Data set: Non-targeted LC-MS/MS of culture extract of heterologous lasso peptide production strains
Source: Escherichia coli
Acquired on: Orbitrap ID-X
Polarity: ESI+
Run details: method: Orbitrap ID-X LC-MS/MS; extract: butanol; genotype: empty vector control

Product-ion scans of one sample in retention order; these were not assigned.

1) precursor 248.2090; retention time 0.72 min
peak_mz,abundance
118.087,100
131.130,41
72.081,25
60.056,19
114.103,15
84.960,3

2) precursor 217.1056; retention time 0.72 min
peak_mz,abundance
217.105,100
84.959,45
102.970,11
80.947,8
56.965,4

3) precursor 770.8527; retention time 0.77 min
peak_mz,abundance
226.952,100
158.964,35
362.926,23
430.914,21
90.977,18

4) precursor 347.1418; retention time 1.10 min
peak_mz,abundance
196.078,100
347.141,35
152.071,21
152.057,12
134.060,11
153.060,10
178.068,6

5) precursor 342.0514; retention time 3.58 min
peak_mz,abundance
70.065,100
186.092,24
112.076,24
212.108,11

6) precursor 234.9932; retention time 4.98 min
peak_mz,abundance
105.033,100
55.934,87
181.967,18
57.070,8
199.977,7
167.987,7
211.977,6
149.977,5
95.049,4
179.107,3
72.937,3

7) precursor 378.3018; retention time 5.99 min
peak_mz,abundance
91.054,100
378.303,53
286.239,21
162.087,7
293.307,6

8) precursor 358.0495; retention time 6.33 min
peak_mz,abundance
255.025,100
301.031,17
91.055,14
137.097,13
211.052,6
227.028,6

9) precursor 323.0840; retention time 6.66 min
peak_mz,abundance
323.087,100
263.050,64
219.059,23
105.034,5
201.048,2
305.280,2
91.054,2

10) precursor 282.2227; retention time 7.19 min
peak_mz,abundance
282.223,100
134.097,99
211.136,15
57.070,6
170.094,5

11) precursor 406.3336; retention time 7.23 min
peak_mz,abundance
91.054,100
406.334,74
314.271,39
253.730,4

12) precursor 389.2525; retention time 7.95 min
peak_mz,abundance
389.253,100
149.780,12
91.054,11
71.467,7
111.133,6
111.471,6
83.146,5

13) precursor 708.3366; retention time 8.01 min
peak_mz,abundance
121.067,100
165.095,26
209.123,15
93.072,13
691.325,11
169.028,6
147.083,6
89.061,5
307.099,5
227.882,4
125.002,4
354.247,4
415.730,4
691.198,4
483.215,4
166.974,4

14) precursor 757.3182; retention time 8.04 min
peak_mz,abundance
469.243,100
757.320,43
407.206,37
531.198,25
581.398,9
214.910,8
402.204,7
195.201,6
104.932,4

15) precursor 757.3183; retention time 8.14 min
peak_mz,abundance
425.217,100
757.320,48
363.179,41
487.172,26
293.138,15
323.088,7
399.116,7
155.202,7
373.103,7
143.856,6
171.130,5
155.073,5

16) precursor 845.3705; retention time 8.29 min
peak_mz,abundance
845.379,100
425.220,68
381.193,42
363.181,42
469.246,37
319.156,31
487.177,25
407.209,15
443.150,14
531.199,10
337.164,8
275.125,7
795.606,6
237.943,6
126.980,5
246.733,5
119.900,4

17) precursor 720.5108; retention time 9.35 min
peak_mz,abundance
89.061,100
133.088,53
87.045,17
177.115,13
117.093,7
131.073,5
221.143,5
175.100,4

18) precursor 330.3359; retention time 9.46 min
peak_mz,abundance
91.054,100
238.253,27

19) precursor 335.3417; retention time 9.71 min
peak_mz,abundance
92.058,100
91.054,70
335.341,70
93.061,38
242.275,29
59.069,29
243.279,19
241.272,12
94.064,3

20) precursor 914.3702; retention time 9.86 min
peak_mz,abundance
802.242,100
914.367,22
858.304,18

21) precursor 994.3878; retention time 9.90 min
peak_mz,abundance
882.271,100
994.397,26
938.334,20

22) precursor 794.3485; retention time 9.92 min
peak_mz,abundance
682.222,100
794.346,19
738.284,18

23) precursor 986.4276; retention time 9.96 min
peak_mz,abundance
874.300,100
986.424,32
930.363,23
802.247,5

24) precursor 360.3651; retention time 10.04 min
peak_mz,abundance
91.054,100
360.363,65
268.301,40

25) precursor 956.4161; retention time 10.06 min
peak_mz,abundance
788.231,100
956.419,30
844.293,23
900.356,21

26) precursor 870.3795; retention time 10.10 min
peak_mz,abundance
759.260,100
815.322,24
758.256,17

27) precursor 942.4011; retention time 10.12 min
peak_mz,abundance
830.273,100
942.398,26
886.333,18
802.241,9

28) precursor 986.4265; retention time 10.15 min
peak_mz,abundance
818.238,100
986.424,30
874.300,25
930.363,21

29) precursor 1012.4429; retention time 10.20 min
peak_mz,abundance
844.253,100
1012.442,30
900.316,21
956.378,20

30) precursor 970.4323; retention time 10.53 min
peak_mz,abundance
802.247,100
970.435,28
858.311,22
914.373,20
